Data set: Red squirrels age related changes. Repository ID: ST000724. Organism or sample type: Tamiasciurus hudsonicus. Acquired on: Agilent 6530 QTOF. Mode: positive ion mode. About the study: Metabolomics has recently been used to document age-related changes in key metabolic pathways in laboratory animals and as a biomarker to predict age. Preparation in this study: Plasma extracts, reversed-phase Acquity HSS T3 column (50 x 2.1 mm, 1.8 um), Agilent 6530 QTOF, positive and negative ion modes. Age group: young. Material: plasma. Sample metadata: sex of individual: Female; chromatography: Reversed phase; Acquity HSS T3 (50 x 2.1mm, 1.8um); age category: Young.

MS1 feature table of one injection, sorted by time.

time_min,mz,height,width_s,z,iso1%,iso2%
23.71,569.388,2.9e3,4,-,-,-
23.72,796.548,1.4e4,4,1,51,-
23.72,127.957,1.3e4,56,-,-,-
23.72,801.585,1.1e4,5,-,-,-
23.72,517.392,9.8e3,4,-,-,-
23.72,122.977,3.4e3,43,-,-,-
23.72,828.608,2.7e3,8,-,-,-
23.73,903.740,1.1e4,22,-,-,-
23.73,159.982,7.5e3,55,1,21,-
23.73,740.563,6.5e3,3,1,52,-
23.73,802.579,5.1e3,6,-,-,-
23.73,896.764,5.1e3,22,-,-,-
23.73,818.542,5.0e3,6,-,-,-
23.73,205.988,4.4e3,61,-,-,-
23.73,608.998,3.8e3,67,-,-,-
23.73,929.757,3.4e3,16,1,76,-
23.73,581.450,3.3e3,3,-,-,-
23.73,437.358,3.3e3,3,-,-,-
23.73,718.579,2.9e3,3,-,-,-
23.73,681.464,2.8e3,3,-,-,-
23.73,419.767,2.6e3,10,-,-,-
23.74,627.395,4.3e3,3,-,-,-
23.76,750.543,7.2e3,4,1,57,-
23.76,720.527,7.2e3,4,-,-,-
23.76,728.531,4.5e3,4,1,64,45
23.76,842.577,2.9e3,6,-,-,-
23.76,799.564,2.7e3,9,-,-,-
23.76,708.537,2.7e3,4,-,-,-
23.76,173.962,1.1e4,61,-,-,-
23.76,379.245,1.0e4,4,2,50,-
23.76,846.564,8.6e3,5,1,50,-
23.76,380.246,5.2e3,3,-,-,-
23.76,634.480,4.9e3,5,1,42,-
23.76,848.578,4.8e3,18,-,-,-
23.76,378.245,3.7e3,4,2,43,-
23.76,791.530,3.6e3,6,1,52,-
23.76,785.525,3.2e3,5,-,-,-
23.76,375.743,2.6e3,3,2,61,-
23.76,726.544,2.5e3,3,-,-,-
23.77,971.740,1.5e4,3,1,65,30
23.77,824.579,1.2e4,7,1,46,-
23.77,636.454,7.3e3,4,1,42,-
23.77,781.515,4.1e3,4,-,-,-
23.77,619.426,3.5e3,4,1,44,-
23.77,841.580,3.2e3,6,-,-,-
23.77,277.682,3.0e3,3,-,-,-
23.78,492.409,1.7e4,3,1,30,10
23.78,822.563,1.5e4,8,1,52,-
23.78,475.382,9.6e3,3,-,-,-
23.78,520.440,9.0e3,4,1,37,-
23.78,664.484,3.1e3,4,1,56,-
23.78,506.416,3.0e3,3,-,-,-
23.79,884.610,7.5e3,3,1,56,-
23.79,650.511,4.7e3,3,-,-,-
23.79,780.547,3.1e3,4,-,-,-
23.80,796.544,1.6e4,3,1,46,-
23.80,380.267,7.3e3,3,2,50,-
23.81,743.570,1.4e4,4,1,47,17
23.81,101.965,9.2e3,55,-,-,-
23.81,469.337,7.3e3,4,-,-,-
23.81,406.759,3.6e3,4,2,78,-
23.81,688.536,3.2e3,7,-,-,-
23.81,603.436,3.2e3,4,-,-,-
23.81,144.971,3.0e3,7,-,-,-
23.81,290.929,3.0e3,21,-,-,-
23.81,429.242,2.7e3,5,-,-,-
23.81,447.364,2.6e3,6,-,-,-
23.81,731.566,5.3e3,5,1,52,-
23.81,929.753,3.1e3,8,1,74,-
23.82,897.757,8.7e3,23,1,60,-
23.82,738.549,7.4e3,5,-,-,-
23.82,599.434,6.7e3,3,1,50,-
23.82,851.699,5.4e3,23,-,-,-
23.82,904.746,4.5e3,20,-,-,-
23.82,704.536,3.8e3,3,1,44,-
23.82,700.534,3.7e3,5,-,-,-
23.82,872.761,3.0e3,13,-,-,-
23.83,116.986,8.4e3,42,-,-,-
23.83,677.559,7.0e3,4,-,-,-
23.83,923.766,6.4e3,13,1,76,48
23.83,678.573,3.1e3,4,-,-,-
23.83,883.762,2.8e3,13,-,-,-
23.83,167.067,2.7e3,9,-,-,-
23.84,396.747,7.6e3,4,2,42,-
23.85,834.487,3.4e3,4,1,59,58
23.85,808.558,3.3e3,5,-,-,-
23.85,589.249,2.9e3,4,1,41,-
23.85,699.540,2.8e3,4,-,-,-
23.86,559.399,7.1e3,3,2,83,-
23.86,373.244,4.6e3,4,2,45,-
23.86,674.586,4.0e3,15,-,-,-
23.86,830.531,3.7e3,3,-,-,-
23.86,844.528,3.2e3,3,1,62,-
23.86,394.757,2.9e3,4,2,60,-
23.86,771.514,2.9e3,3,-,-,-
23.86,749.556,2.5e3,4,-,-,-
23.86,741.551,1.2e4,3,1,60,-
23.86,784.504,8.2e3,2,1,69,-
23.86,393.758,6.0e3,3,2,44,-
23.86,769.508,5.7e3,3,-,-,-
23.86,762.560,5.4e3,3,-,-,-
23.86,708.533,5.3e3,4,2,78,-
23.86,773.522,4.4e3,3,-,-,-
23.86,568.384,4.1e3,3,2,77,-
23.86,714.542,3.7e3,5,1,34,-
23.86,744.028,3.2e3,3,-,-,-
23.87,459.387,6.6e3,4,1,41,-
23.87,763.545,3.3e3,5,-,-,-
23.88,766.539,3.2e3,10,-,-,-
23.89,727.572,1.2e4,3,1,44,-
23.89,828.559,9.8e3,4,1,41,-
23.89,800.575,7.3e3,3,1,48,-
23.89,676.530,6.3e3,4,1,57,-
23.89,627.343,4.3e3,3,1,60,-
23.89,471.369,4.3e3,3,-,-,-
23.90,585.360,1.3e4,4,1,38,-
23.90,649.329,1.3e4,3,1,43,50
23.90,322.679,9.3e3,3,2,39,-
23.90,631.356,8.7e3,2,1,38,-
23.90,313.692,7.9e3,4,2,38,-
23.90,910.648,6.8e3,3,2,107,-
23.90,323.677,4.6e3,3,-,-,-
23.90,647.327,3.7e3,3,-,-,-
23.90,294.178,3.6e3,3,-,-,-
23.90,189.637,3.6e3,3,-,-,-
23.90,343.192,3.1e3,2,-,-,-
23.90,789.560,2.5e3,3,-,-,-
23.91,578.450,1.2e4,3,1,42,-
23.91,566.876,1.2e4,3,-,-,-
23.91,575.362,8.5e3,3,2,70,-
23.91,847.559,7.6e3,3,2,101,-
23.91,688.330,7.2e3,3,1,51,-
23.91,74.097,5.8e3,4,-,-,-
23.91,576.859,4.5e3,3,-,-,-
23.91,642.325,2.9e3,4,-,-,-
23.91,943.638,2.8e3,3,-,-,-
23.91,379.216,5.8e3,3,-,-,-
23.91,861.069,5.3e3,2,2,121,-
23.91,903.150,3.8e3,3,-,-,-
23.91,868.058,3.4e3,2,-,-,-
23.91,869.058,3.1e3,2,-,-,-
23.91,435.143,2.8e3,4,-,-,-
23.92,537.416,3.6e3,6,1,42,-
23.92,853.068,3.3e3,3,2,119,-
23.92,960.142,2.7e3,4,2,116,-
23.93,626.329,6.2e3,6,1,56,-
23.93,590.478,4.4e3,6,-,-,-
23.93,895.152,3.3e3,3,1,55,-
23.93,846.074,3.2e3,3,2,81,-
23.93,845.073,2.9e3,3,-,-,-
23.93,924.132,2.8e3,3,1,65,-
23.93,927.142,2.7e3,3,2,119,-
23.94,672.336,1.2e4,5,1,51,-
23.94,952.149,5.3e3,4,2,120,-
23.94,837.073,2.9e3,3,2,91,-
23.95,916.520,5.8e3,3,1,78,47
23.95,915.141,5.1e3,4,2,121,-
23.96,567.371,7.2e3,3,2,80,-
23.96,562.451,4.7e3,6,1,53,-
23.96,386.122,3.4e3,6,-,-,-
23.96,630.316,2.6e3,4,-,-,-
23.96,558.377,1.5e4,5,2,60,-
23.96,559.370,1.2e4,3,2,57,-
23.96,940.148,1.1e4,3,2,113,-
23.96,314.682,8.7e3,4,2,45,-
23.96,752.523,6.9e3,7,1,51,-
23.96,315.678,4.6e3,4,2,38,-
23.96,983.731,3.9e3,4,1,67,30
23.96,700.566,3.6e3,3,-,-,-
23.97,633.333,1.2e4,5,1,31,46
23.97,615.359,8.7e3,4,1,36,-
23.97,631.343,4.8e3,6,1,47,-
23.97,572.384,4.7e3,5,-,-,-
23.97,305.695,3.9e3,4,-,-,-
23.97,750.554,3.5e3,8,1,50,-
23.98,726.543,1.1e4,4,-,-,-
23.98,715.573,1.0e4,4,1,45,15
23.98,727.555,6.4e3,3,1,39,-
23.98,948.145,3.7e3,4,2,110,-
23.98,621.373,2.5e3,5,-,-,-
23.99,768.554,1.0e4,4,-,-,-
23.99,748.530,2.8e3,5,-,-,-
23.99,737.559,2.5e3,5,-,-,-
24.00,674.952,7.0e3,4,2,77,-
24.00,738.516,5.3e3,5,1,49,-
24.00,682.951,4.5e3,4,2,96,-
24.01,418.742,6.0e3,5,-,-,-
24.01,664.528,4.1e3,4,1,47,-
24.01,615.262,3.2e3,4,-,-,-
24.01,205.987,3.0e3,8,-,-,-
24.01,155.003,2.7e3,6,-,-,-
24.01,188.979,2.7e3,12,-,-,-
24.01,99.969,1.6e4,7,-,-,-
24.01,369.352,1.1e4,6,1,30,-
24.01,173.961,7.7e3,7,-,-,-
24.01,101.965,6.4e3,8,-,-,-
24.01,870.522,6.1e3,4,1,54,-
24.01,116.986,5.6e3,7,-,-,-
24.01,860.494,5.6e3,5,1,54,51
24.01,159.982,5.3e3,7,-,-,-
